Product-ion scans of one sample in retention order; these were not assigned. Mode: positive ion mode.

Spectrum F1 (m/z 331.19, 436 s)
81.0704 (45.43) 93.0703 (52.64) 95.0859 (60.60) 105.0702 (96.09) 107.0857 (100.00) 113.0599 (62.65) 119.0857 (48.29) 121.1012 (49.39) 145.1011 (42.09) 147.1167 (40.75)

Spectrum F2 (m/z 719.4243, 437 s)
94.0267 (1.53) 163.0468 (1.17) 301.1771 (1.18) 370.1989 (7.74) 371.2023 (0.99) 441.2358 (20.04) 442.2391 (2.69) 719.4240 (100.00)

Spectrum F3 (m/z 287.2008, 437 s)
81.0703 (65.87) 93.0702 (78.08) 95.0858 (100.00) 105.0701 (52.44) 107.0857 (83.84) 109.1013 (65.48) 121.1012 (94.38) 135.1167 (64.31) 229.1949 (62.79) 269.2259 (49.88)

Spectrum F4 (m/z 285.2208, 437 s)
95.0858 (46.51) 105.0701 (100.00) 119.0855 (47.73) 169.1010 (63.33) 183.1168 (48.93) 197.1323 (62.45) 211.1480 (52.25) 239.1793 (41.16) 267.2104 (47.97) 285.2212 (85.94)

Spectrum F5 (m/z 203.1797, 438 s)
81.0703 (30.27) 95.0858 (42.46) 105.0700 (42.14) 107.0856 (21.35) 109.1013 (34.84) 119.0855 (32.42) 133.1010 (41.36) 147.1166 (80.76) 161.1322 (25.63) 203.1791 (100.00)

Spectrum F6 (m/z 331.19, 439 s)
79.0548 (100.00) 81.0704 (51.95) 93.0703 (53.91) 95.0859 (82.28) 105.0702 (75.29) 107.0494 (58.25) 107.0858 (77.69) 119.0857 (49.49) 121.1013 (58.06) 139.0753 (76.86)

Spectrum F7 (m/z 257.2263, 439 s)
81.0704 (58.59) 95.0859 (55.47) 105.0701 (41.48) 109.1014 (37.48) 149.1325 (36.84) 161.1325 (46.70) 175.1481 (56.25) 187.1481 (49.56) 201.1637 (34.03) 257.2262 (100.00)

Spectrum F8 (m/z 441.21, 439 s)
116.9721 (100.00) 297.1147 (42.75) 311.1302 (37.04) 313.1457 (29.44) 331.1207 (48.41) 341.1048 (30.69) 357.1359 (92.24) 359.1519 (42.04) 375.1470 (36.67) 417.1913 (40.75)

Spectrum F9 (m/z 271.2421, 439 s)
81.0704 (46.68) 95.0859 (56.59) 105.0703 (48.17) 107.0859 (37.21) 109.1015 (46.09) 135.1170 (42.50) 173.1324 (37.60) 187.1482 (48.90) 215.1795 (50.05) 271.2419 (100.00)

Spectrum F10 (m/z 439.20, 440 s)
307.1146 (4.59) 398.1772 (16.03) 416.1886 (100.00) 417.1913 (18.59)

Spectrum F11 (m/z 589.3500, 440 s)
273.1459 (5.40) 355.1880 (5.69) 369.1671 (100.00) 370.1706 (13.61) 371.1827 (12.68) 545.3603 (4.00) 589.3494 (39.09)

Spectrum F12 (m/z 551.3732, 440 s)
95.0860 (50.59) 105.0701 (53.96) 107.0860 (41.14) 109.1014 (42.31) 119.0858 (46.00) 121.1013 (42.04) 145.1011 (38.57) 147.1166 (42.09) 203.1794 (41.31) 213.1637 (100.00)

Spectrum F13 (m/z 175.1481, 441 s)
81.0704 (20.20) 91.0546 (5.63) 93.0703 (6.59) 95.0859 (36.91) 105.0702 (48.02) 107.0857 (5.83) 119.0857 (41.16) 133.1012 (35.40) 147.1167 (20.13) 175.1481 (100.00)

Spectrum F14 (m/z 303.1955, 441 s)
81.0704 (81.74) 93.0703 (64.16) 95.0859 (80.03) 105.0702 (78.32) 107.0858 (66.65) 109.1015 (63.28) 119.0857 (72.02) 121.1014 (100.00) 133.1013 (55.42) 189.1637 (64.01)

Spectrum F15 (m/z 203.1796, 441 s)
81.0703 (35.55) 95.0859 (50.34) 105.0701 (43.48) 107.0858 (25.66) 109.1014 (39.67) 119.0857 (36.91) 133.1012 (46.00) 147.1167 (90.62) 161.1324 (28.42) 203.1794 (100.00)

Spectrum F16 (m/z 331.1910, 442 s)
81.0704 (55.66) 93.0703 (54.44) 95.0860 (67.04) 105.0702 (100.00) 107.0858 (98.63) 119.0859 (55.86) 121.1013 (51.51) 133.1013 (44.82) 147.1167 (44.95) 285.1848 (41.60)

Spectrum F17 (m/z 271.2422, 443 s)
81.0704 (41.04) 95.0858 (55.03) 105.0701 (43.04) 107.0858 (34.50) 109.1014 (43.12) 119.0857 (37.06) 147.1167 (38.01) 149.1324 (37.40) 215.1793 (43.07) 271.2418 (100.00)

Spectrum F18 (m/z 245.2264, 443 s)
95.0859 (18.51) 109.1014 (23.54) 121.1013 (17.49) 123.1170 (20.62) 149.1325 (16.56) 161.1324 (18.08) 163.1480 (16.71) 175.1481 (38.11) 189.1637 (42.97) 245.2263 (100.00)

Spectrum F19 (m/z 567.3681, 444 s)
81.0703 (75.78) 95.0858 (100.00) 105.0701 (83.11) 107.0858 (65.53) 109.1013 (71.00) 119.0855 (71.88) 121.1012 (85.06) 133.1013 (62.26) 147.1168 (92.97) 203.1792 (80.08)

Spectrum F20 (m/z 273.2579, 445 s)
69.0705 (52.29) 81.0704 (60.40) 95.0859 (98.54) 107.0858 (62.94) 109.1014 (84.28) 121.1013 (69.92) 123.1169 (50.88) 135.1168 (51.95) 149.1324 (72.02) 163.1480 (100.00)

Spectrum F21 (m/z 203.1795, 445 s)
81.0704 (35.11) 95.0859 (48.78) 105.0702 (37.99) 107.0858 (22.88) 109.1015 (38.57) 119.0857 (38.84) 133.1012 (43.73) 147.1168 (86.18) 161.1325 (27.93) 203.1795 (100.00)

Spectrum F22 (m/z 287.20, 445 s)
81.0704 (59.52) 93.0703 (76.66) 95.0859 (93.07) 105.0702 (57.71) 107.0858 (79.64) 109.1014 (68.90) 121.1014 (100.00) 135.1168 (60.50) 139.0754 (55.27) 229.1951 (73.24)

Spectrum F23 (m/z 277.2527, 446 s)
69.0705 (21.80) 81.0704 (25.05) 93.0702 (19.67) 95.0859 (37.89) 107.0859 (17.86) 109.1014 (18.97) 121.1013 (25.39) 135.1168 (19.71) 137.1326 (20.31) 139.1117 (100.00)

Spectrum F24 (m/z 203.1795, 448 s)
81.0703 (32.67) 95.0859 (49.22) 105.0701 (42.16) 107.0858 (27.54) 109.1014 (38.62) 119.0856 (39.67) 133.1012 (41.24) 147.1167 (85.69) 161.1325 (29.42) 203.1794 (100.00)

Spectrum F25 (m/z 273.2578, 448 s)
69.0705 (56.20) 81.0704 (75.88) 95.0859 (100.00) 107.0858 (64.06) 109.1014 (86.28) 121.1013 (68.75) 123.1169 (60.01) 149.1324 (76.17) 163.1479 (94.73) 273.2575 (54.88)

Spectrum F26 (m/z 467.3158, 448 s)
81.0704 (100.00) 82.0737 (4.03) 95.0859 (12.08) 137.1325 (31.45)

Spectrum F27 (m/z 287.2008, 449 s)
81.0704 (69.80) 93.0703 (88.26) 95.0859 (99.75) 105.0702 (54.42) 107.0858 (89.13) 109.1014 (74.00) 121.1014 (100.00) 135.1168 (65.16) 229.1950 (86.72) 269.2260 (75.97)

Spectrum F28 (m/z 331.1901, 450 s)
81.0705 (60.60) 93.0703 (58.06) 95.0496 (50.10) 95.0860 (92.72) 105.0702 (90.97) 107.0859 (100.00) 119.0856 (56.40) 121.0651 (55.27) 121.1013 (56.40) 285.1848 (64.60)

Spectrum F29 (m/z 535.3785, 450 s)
95.0860 (59.18) 105.0701 (58.35) 107.0859 (46.90) 109.1016 (47.46) 119.0857 (62.35) 121.1015 (83.98) 145.1013 (69.19) 147.1170 (46.56) 159.1171 (58.79) 201.1639 (100.00)

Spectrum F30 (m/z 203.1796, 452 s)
81.0704 (33.11) 95.0859 (46.09) 105.0701 (45.19) 107.0858 (24.30) 109.1014 (42.80) 119.0857 (39.09) 133.1012 (42.77) 147.1168 (91.70) 161.1324 (28.93) 203.1794 (100.00)

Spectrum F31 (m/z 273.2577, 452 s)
69.0705 (36.21) 81.0704 (41.77) 95.0859 (61.96) 107.0858 (44.80) 109.1014 (56.59) 121.1012 (40.50) 135.1167 (37.13) 149.1324 (59.86) 163.1480 (100.00) 273.2578 (42.04)

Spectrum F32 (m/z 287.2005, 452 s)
81.0703 (57.52) 93.0701 (79.83) 95.0858 (100.00) 107.0857 (82.52) 109.1013 (63.28) 121.1011 (97.71) 135.1167 (66.50) 139.0752 (49.61) 229.1947 (72.12) 269.2261 (58.84)

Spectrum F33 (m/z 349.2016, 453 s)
79.0548 (22.95) 81.0704 (34.96) 93.0703 (39.92) 95.0860 (54.54) 105.0703 (19.40) 107.0859 (100.00) 109.1015 (25.93) 121.1014 (54.69) 135.1170 (32.37) 149.1326 (29.27)

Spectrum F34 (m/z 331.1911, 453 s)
81.0704 (44.17) 93.0703 (49.15) 95.0859 (63.13) 105.0701 (79.59) 107.0858 (100.00) 119.0856 (50.05) 121.1013 (55.32) 133.1011 (42.97) 145.1011 (40.14) 285.1848 (46.61)

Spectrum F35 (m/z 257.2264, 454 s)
81.0704 (54.10) 95.0859 (50.24) 105.0702 (41.28) 109.1014 (34.16) 149.1324 (33.11) 161.1324 (47.68) 175.1481 (62.74) 187.1481 (49.98) 201.1639 (36.47) 257.2263 (100.00)

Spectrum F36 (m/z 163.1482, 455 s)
69.0705 (16.85) 79.0547 (10.36) 81.0704 (39.23) 93.0703 (31.79) 95.0859 (29.17) 107.0858 (92.77) 113.9639 (30.76) 121.1013 (33.72) 135.1167 (14.15) 163.1480 (100.00)

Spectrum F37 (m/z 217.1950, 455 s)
81.0703 (38.57) 93.0702 (25.02) 95.0858 (52.88) 107.0858 (46.80) 109.1014 (47.95) 121.1013 (63.96) 135.1168 (51.03) 147.1167 (37.87) 161.1323 (52.20) 217.1949 (100.00)

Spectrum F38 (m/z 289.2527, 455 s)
81.0704 (40.01) 95.0860 (56.59) 109.1015 (52.44) 121.1014 (34.96) 123.1170 (40.72) 149.1325 (33.54) 163.1481 (85.06) 191.1794 (46.22) 215.1795 (33.25) 289.2527 (100.00)

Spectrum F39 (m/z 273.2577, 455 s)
81.0704 (80.03) 95.0859 (100.00) 107.0858 (51.12) 109.1014 (81.59) 121.1013 (41.33) 123.1168 (38.60) 135.1168 (36.16) 149.1324 (70.07) 163.1480 (77.05) 273.2576 (38.53)

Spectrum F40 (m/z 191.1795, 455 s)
69.0705 (23.05) 81.0704 (38.89) 93.0703 (28.64) 95.0859 (85.79) 107.0858 (54.79) 109.1014 (58.25) 121.1013 (76.22) 135.1168 (100.00) 149.1325 (30.44) 191.1794 (78.96)

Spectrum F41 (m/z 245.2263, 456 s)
95.0859 (19.38) 109.1014 (25.61) 121.1013 (18.20) 123.1169 (20.92) 149.1324 (19.78) 161.1323 (18.54) 163.1479 (18.38) 175.1480 (48.27) 189.1636 (43.95) 245.2262 (100.00)

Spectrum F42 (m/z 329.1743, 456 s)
81.0703 (37.45) 95.0130 (53.56) 95.0858 (27.47) 109.1012 (15.45) 125.0597 (100.00) 173.1322 (43.43) 183.1168 (14.25) 201.1271 (77.78) 219.1376 (30.83) 329.1741 (42.41)

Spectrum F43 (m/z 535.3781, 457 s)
81.0702 (84.42) 95.0858 (80.03) 105.0701 (69.38) 107.0858 (76.71) 109.1013 (83.98) 119.0856 (77.88) 121.1012 (85.16) 145.1011 (100.00) 159.1166 (83.15) 161.1322 (80.32)

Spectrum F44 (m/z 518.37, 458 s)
81.0340 (83.40) 95.0859 (68.51) 107.0858 (100.00) 121.1013 (54.49) 135.1168 (52.88) 145.1012 (69.73) 177.1638 (90.48) 189.1638 (60.99) 201.1638 (46.66) 299.2004 (85.64)

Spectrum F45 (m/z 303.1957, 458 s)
81.0705 (61.23) 93.0704 (48.90) 95.0860 (67.82) 107.0859 (63.77) 109.1016 (54.54) 119.0858 (67.38) 121.1014 (100.00) 133.1013 (54.59) 137.0599 (44.53) 189.1638 (94.82)

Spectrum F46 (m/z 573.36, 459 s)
311.1982 (38.28) 312.2018 (4.73) 353.1720 (4.18) 355.1881 (100.00) 356.1914 (14.40) 369.1672 (4.07)

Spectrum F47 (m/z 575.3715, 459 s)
241.1560 (5.39) 259.1668 (100.00) 260.1702 (20.46) 291.1563 (4.66) 311.1980 (18.68) 312.2018 (5.54) 341.2089 (10.17) 355.1880 (53.42) 356.1915 (19.59) 440.2419 (4.06)

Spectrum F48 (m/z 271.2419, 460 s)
81.0704 (56.45) 95.0860 (52.69) 105.0702 (33.33) 107.0859 (29.66) 109.1014 (42.50) 149.1325 (29.98) 161.1325 (35.69) 175.1483 (35.42) 215.1794 (47.78) 271.2421 (100.00)

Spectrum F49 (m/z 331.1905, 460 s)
81.0704 (47.41) 93.0703 (42.48) 95.0859 (67.72) 105.0702 (99.76) 107.0860 (100.00) 119.0858 (57.57) 121.1014 (57.23) 133.1013 (40.62) 145.1010 (41.26) 147.1171 (32.50)

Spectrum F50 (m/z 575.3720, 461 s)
95.0857 (4.30) 121.1012 (4.39) 259.1664 (23.08) 311.1976 (28.86) 355.1875 (100.00) 356.1908 (16.96)

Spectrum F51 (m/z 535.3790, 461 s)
81.0703 (40.67) 95.0857 (37.21) 105.0701 (48.17) 109.1013 (40.94) 119.0856 (42.29) 121.1012 (47.41) 145.1010 (58.64) 147.1165 (37.33) 159.1166 (59.96) 201.1635 (100.00)

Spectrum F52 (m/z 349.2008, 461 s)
79.0547 (25.46) 81.0703 (39.99) 93.0702 (42.24) 95.0858 (55.86) 105.0700 (19.62) 107.0857 (100.00) 109.1014 (25.78) 121.1012 (51.42) 135.1166 (35.50) 149.1323 (27.49)

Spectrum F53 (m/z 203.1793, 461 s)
81.0703 (37.26) 95.0858 (50.39) 105.0701 (50.05) 107.0857 (25.81) 109.1013 (38.23) 119.0856 (39.38) 133.1011 (44.87) 147.1166 (94.68) 161.1323 (30.52) 203.1792 (100.00)

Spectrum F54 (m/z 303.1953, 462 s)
81.0704 (80.08) 93.0702 (49.83) 95.0859 (84.96) 105.0702 (65.48) 107.0858 (71.34) 109.1015 (63.28) 119.0856 (81.59) 121.1013 (100.00) 133.1012 (59.28) 189.1639 (69.53)

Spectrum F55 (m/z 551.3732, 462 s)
81.0703 (80.91) 95.0858 (100.00) 105.0702 (91.75) 107.0859 (68.26) 109.1014 (73.44) 119.0856 (95.12) 121.1014 (84.08) 145.1013 (63.28) 147.1167 (80.96) 203.1794 (67.82)

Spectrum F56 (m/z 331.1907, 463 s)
81.0703 (44.09) 93.0702 (52.78) 95.0859 (63.72) 105.0701 (99.41) 107.0858 (100.00) 119.0857 (64.06) 121.1012 (57.03) 133.1011 (49.02) 145.1011 (49.27) 147.1168 (42.46)

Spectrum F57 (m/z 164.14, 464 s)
72.9377 (23.36) 90.9481 (8.82) 107.0858 (4.05) 113.9639 (85.74) 131.9743 (23.74) 164.1433 (100.00)

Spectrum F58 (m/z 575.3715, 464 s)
177.0547 (4.54) 259.1669 (4.79) 311.1980 (36.47) 312.2017 (5.29) 355.1880 (100.00) 356.1915 (14.89) 575.3642 (47.22)

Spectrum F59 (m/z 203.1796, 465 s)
81.0703 (34.91) 95.0858 (53.12) 105.0701 (45.02) 107.0857 (27.05) 109.1014 (40.75) 119.0856 (40.55) 133.1011 (47.12) 147.1167 (92.43) 161.1323 (30.71) 203.1793 (100.00)

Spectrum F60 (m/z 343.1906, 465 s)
79.0547 (30.44) 81.0703 (19.48) 95.0131 (47.02) 95.0858 (21.97) 107.0493 (27.91) 139.0752 (68.80) 173.1323 (63.28) 183.1167 (17.55) 201.1272 (100.00) 343.1894 (17.57)

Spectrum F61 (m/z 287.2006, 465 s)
81.0704 (63.92) 93.0704 (78.47) 95.0860 (93.70) 107.0859 (93.55) 109.1015 (61.77) 121.1014 (100.00) 135.1170 (59.23) 139.0754 (57.03) 153.0911 (54.05) 229.1952 (73.24)

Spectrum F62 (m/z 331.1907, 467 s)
93.0703 (55.13) 95.0495 (51.17) 95.0859 (72.46) 105.0702 (100.00) 107.0858 (91.99) 119.0857 (54.74) 121.0649 (57.71) 121.1012 (57.32) 135.0804 (52.44) 285.1846 (74.22)

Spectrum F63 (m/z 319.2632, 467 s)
69.0704 (24.48) 81.0703 (10.41) 83.0860 (8.07) 95.0858 (13.62) 107.0857 (16.05) 109.1013 (12.35) 121.1012 (13.60) 135.1167 (10.46) 149.1323 (29.30) 163.1479 (100.00)

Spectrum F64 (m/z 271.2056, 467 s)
81.0339 (69.01) 81.0703 (77.15) 95.0858 (100.00) 107.0857 (62.41) 109.1013 (75.10) 147.1167 (65.73) 149.1324 (89.41) 161.1323 (62.45) 215.1791 (73.52) 271.2057 (61.42)

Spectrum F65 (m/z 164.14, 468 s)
72.9376 (26.66) 90.9480 (9.12) 107.0857 (3.94) 113.9638 (98.14) 131.9741 (25.12) 164.1431 (100.00)

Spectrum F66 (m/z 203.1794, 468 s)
81.0704 (34.55) 95.0859 (43.21) 105.0701 (44.60) 107.0857 (24.11) 109.1014 (40.41) 119.0856 (40.70) 133.1011 (42.94) 147.1167 (90.43) 161.1324 (28.27) 203.1793 (100.00)

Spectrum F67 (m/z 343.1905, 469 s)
79.0547 (29.47) 81.0704 (21.69) 95.0131 (45.92) 95.0859 (25.56) 107.0494 (27.00) 139.0753 (62.26) 173.1324 (63.77) 201.1274 (100.00) 233.1536 (17.49) 343.1897 (18.49)

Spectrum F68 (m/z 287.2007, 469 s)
81.0704 (60.69) 93.0703 (87.74) 95.0859 (95.36) 105.0702 (52.15) 107.0859 (81.25) 109.1015 (62.50) 121.1013 (100.00) 135.1168 (60.60) 139.0754 (55.71) 229.1951 (69.63)

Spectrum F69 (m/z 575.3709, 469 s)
81.0704 (4.19) 259.1662 (8.48) 311.1978 (22.81) 355.1875 (100.00) 356.1910 (14.42)

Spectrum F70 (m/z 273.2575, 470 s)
81.0703 (70.56) 95.0859 (100.00) 107.0857 (55.32) 109.1014 (72.02) 121.1012 (46.07) 123.1169 (45.26) 135.1167 (43.53) 149.1324 (74.41) 163.1480 (76.03) 273.2573 (43.38)

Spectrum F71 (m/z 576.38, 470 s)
311.1985 (34.38) 312.2020 (10.38) 355.1886 (100.00) 356.1920 (33.25) 576.3723 (20.23)

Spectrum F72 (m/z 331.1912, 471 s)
93.0705 (54.00) 95.0496 (61.47) 95.0860 (62.65) 105.0703 (100.00) 107.0860 (85.50) 119.0859 (51.86) 121.0652 (61.82) 121.1014 (46.39) 267.1752 (46.26) 285.1853 (61.82)

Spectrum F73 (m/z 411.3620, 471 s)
69.0704 (19.36) 81.0703 (62.84) 95.0858 (100.00) 107.0857 (20.83) 109.1013 (42.26) 121.1012 (21.25) 123.1168 (31.25) 135.1167 (23.61) 137.1323 (86.57) 149.1323 (23.69)

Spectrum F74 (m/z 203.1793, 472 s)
81.0704 (31.27) 95.0859 (47.27) 105.0701 (41.72) 107.0858 (24.02) 109.1014 (35.35) 119.0857 (34.13) 133.1012 (39.48) 147.1168 (79.15) 161.1325 (26.17) 203.1794 (100.00)

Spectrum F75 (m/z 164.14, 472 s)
72.9377 (27.42) 90.9481 (9.64) 107.0858 (6.21) 113.9639 (100.00) 131.9743 (25.73) 164.1433 (99.37)

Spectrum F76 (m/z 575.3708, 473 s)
64.0699 (6.75) 95.0859 (4.38) 121.1015 (4.17) 259.1659 (4.84) 311.1976 (38.04) 312.2013 (4.38) 355.1877 (100.00) 356.1909 (16.09) 531.3811 (4.85) 575.3726 (36.21)

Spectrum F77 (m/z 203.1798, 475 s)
81.0703 (22.24) 95.0858 (37.08) 105.0701 (32.03) 107.0857 (20.13) 109.1013 (30.30) 119.0856 (39.92) 133.1011 (47.19) 147.1167 (68.70) 161.1323 (27.00) 203.1792 (100.00)

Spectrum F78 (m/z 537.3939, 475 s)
81.0703 (91.94) 95.0859 (86.33) 105.0702 (64.50) 109.1014 (84.81) 119.0856 (79.25) 121.1013 (100.00) 135.1168 (61.13) 147.1169 (62.89) 149.1324 (61.62) 177.1636 (79.93)

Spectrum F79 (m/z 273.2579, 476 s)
69.0705 (49.27) 81.0704 (51.03) 95.0859 (71.68) 107.0858 (53.12) 109.1014 (63.13) 121.1013 (55.91) 123.1170 (49.54) 135.1169 (46.97) 149.1325 (84.86) 163.1481 (100.00)

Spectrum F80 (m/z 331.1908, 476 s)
81.0704 (49.37) 93.0704 (47.14) 95.0860 (68.41) 105.0702 (100.00) 107.0859 (88.43) 119.0858 (61.72) 121.1014 (59.81) 133.1013 (55.47) 145.1013 (51.17) 147.1168 (46.51)

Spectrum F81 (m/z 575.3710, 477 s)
64.0695 (6.55) 95.0859 (5.98) 259.1666 (7.15) 311.1985 (22.08) 312.2008 (4.51) 355.1882 (100.00) 356.1920 (18.58) 371.1838 (5.22)

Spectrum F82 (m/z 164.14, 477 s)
72.9378 (20.74) 90.9482 (6.20) 107.0859 (4.86) 113.9640 (75.29) 131.9744 (17.33) 164.1434 (100.00)

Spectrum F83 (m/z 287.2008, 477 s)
81.0704 (60.06) 93.0703 (74.22) 95.0859 (100.00) 105.0702 (53.17) 107.0858 (70.17) 109.1014 (53.47) 121.1013 (92.48) 135.1168 (62.40) 229.1948 (84.47) 269.2263 (57.81)

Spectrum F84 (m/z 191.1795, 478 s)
69.0705 (22.90) 83.0860 (12.22) 93.0703 (15.84) 95.0859 (56.15) 107.0858 (29.25) 109.1014 (32.23) 121.1013 (57.81) 135.1167 (55.03) 149.1324 (16.10) 191.1793 (100.00)

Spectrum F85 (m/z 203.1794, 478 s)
81.0704 (33.69) 95.0859 (44.60) 105.0701 (42.65) 107.0858 (23.75) 109.1014 (40.38) 119.0857 (44.04) 133.1012 (49.24) 147.1168 (91.36) 161.1325 (32.08) 203.1794 (100.00)

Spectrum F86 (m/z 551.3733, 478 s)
81.0703 (67.68) 93.0703 (59.57) 95.0859 (90.62) 105.0701 (84.42) 107.0857 (69.14) 109.1014 (73.49) 119.0857 (100.00) 121.0651 (75.68) 121.1012 (81.74) 147.1170 (82.03)

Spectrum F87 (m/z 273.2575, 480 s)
81.0704 (49.41) 95.0859 (74.56) 109.1014 (57.57) 121.1013 (49.22) 123.1170 (51.95) 135.1168 (48.75) 149.1325 (76.76) 163.1480 (100.00) 259.1689 (59.86) 273.2573 (47.29)

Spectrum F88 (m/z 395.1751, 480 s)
98.0967 (100.00) 182.1538 (16.59) 311.1170 (50.78) 312.1201 (5.17)

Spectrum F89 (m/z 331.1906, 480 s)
81.0703 (63.33) 93.0702 (50.73) 95.0859 (78.27) 105.0701 (97.75) 107.0857 (100.00) 119.0856 (56.93) 121.0648 (51.76) 121.1012 (54.74) 133.1010 (48.27) 285.1848 (51.90)

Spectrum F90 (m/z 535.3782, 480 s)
81.0704 (65.62) 95.0858 (75.10) 105.0701 (71.58) 107.0858 (55.22) 109.1014 (100.00) 119.0858 (66.70) 121.1013 (81.69) 145.1010 (48.73) 147.1167 (83.20) 203.1796 (53.03)

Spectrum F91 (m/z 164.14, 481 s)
72.9377 (15.08) 90.9482 (4.98) 113.9640 (57.13) 131.9744 (14.00) 164.1434 (100.00)

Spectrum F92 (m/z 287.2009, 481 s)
81.0703 (46.44) 93.0702 (77.34) 95.0858 (82.23) 107.0857 (77.39) 109.1014 (48.88) 121.1012 (100.00) 135.1167 (59.28) 139.0753 (62.65) 153.0908 (51.56) 229.1949 (36.16)

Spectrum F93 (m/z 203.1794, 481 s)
81.0704 (31.54) 95.0859 (48.27) 105.0702 (43.48) 107.0858 (24.50) 109.1014 (41.21) 119.0857 (34.45) 133.1012 (37.70) 147.1168 (68.80) 161.1325 (25.10) 203.1795 (100.00)

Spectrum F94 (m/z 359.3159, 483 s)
57.0706 (100.00) 67.0548 (20.14) 69.0704 (18.46) 71.0861 (74.32) 81.0704 (39.67) 83.0861 (21.81) 85.1017 (50.88) 95.0859 (57.81) 97.1016 (19.57) 109.1015 (28.59)

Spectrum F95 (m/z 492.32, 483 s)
81.0704 (4.14) 311.1980 (31.69) 312.2016 (10.61) 355.1880 (100.00) 356.1914 (38.75) 357.1956 (4.24)

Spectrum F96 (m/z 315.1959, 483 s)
81.0703 (32.71) 93.0702 (71.29) 95.0859 (63.72) 107.0858 (100.00) 109.1014 (44.85) 119.0856 (31.20) 121.1013 (95.07) 135.1168 (46.24) 139.0753 (56.25) 205.1222 (36.77)

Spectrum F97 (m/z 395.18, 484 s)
57.0706 (4.14) 81.0703 (4.81) 95.0859 (4.29) 98.0968 (100.00) 99.1000 (4.39) 182.1539 (16.42) 311.1171 (53.03) 312.1196 (5.57)

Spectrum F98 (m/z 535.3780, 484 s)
81.0704 (88.67) 95.0859 (100.00) 105.0702 (67.19) 107.0858 (74.07) 109.1013 (85.45) 119.0857 (91.41) 121.1014 (70.56) 133.1011 (64.75) 145.1010 (69.92) 159.1166 (56.35)

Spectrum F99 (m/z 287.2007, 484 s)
81.0703 (58.69) 93.0701 (87.79) 95.0858 (87.01) 107.0857 (87.55) 109.1013 (63.33) 121.1012 (100.00) 135.1167 (64.36) 139.0752 (64.45) 229.1947 (83.30) 269.2259 (57.42)

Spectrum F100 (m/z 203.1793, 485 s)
81.0704 (33.74) 95.0859 (42.16) 105.0702 (43.31) 107.0858 (19.12) 109.1014 (31.42) 119.0857 (36.08) 133.1012 (46.95) 147.1168 (95.21) 161.1325 (31.98) 203.1794 (100.00)

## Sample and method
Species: Euphorbiaceae
Mass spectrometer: Q-Exactive Plus
Preparation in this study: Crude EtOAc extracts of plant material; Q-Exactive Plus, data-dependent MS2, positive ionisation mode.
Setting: New Caledonia
Material: plant crude extract
Method: Q-Exactive Plus, ddMS2, positive mode
Extract: ethyl acetate
Data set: New Caledonian Euphorbiaceae part1
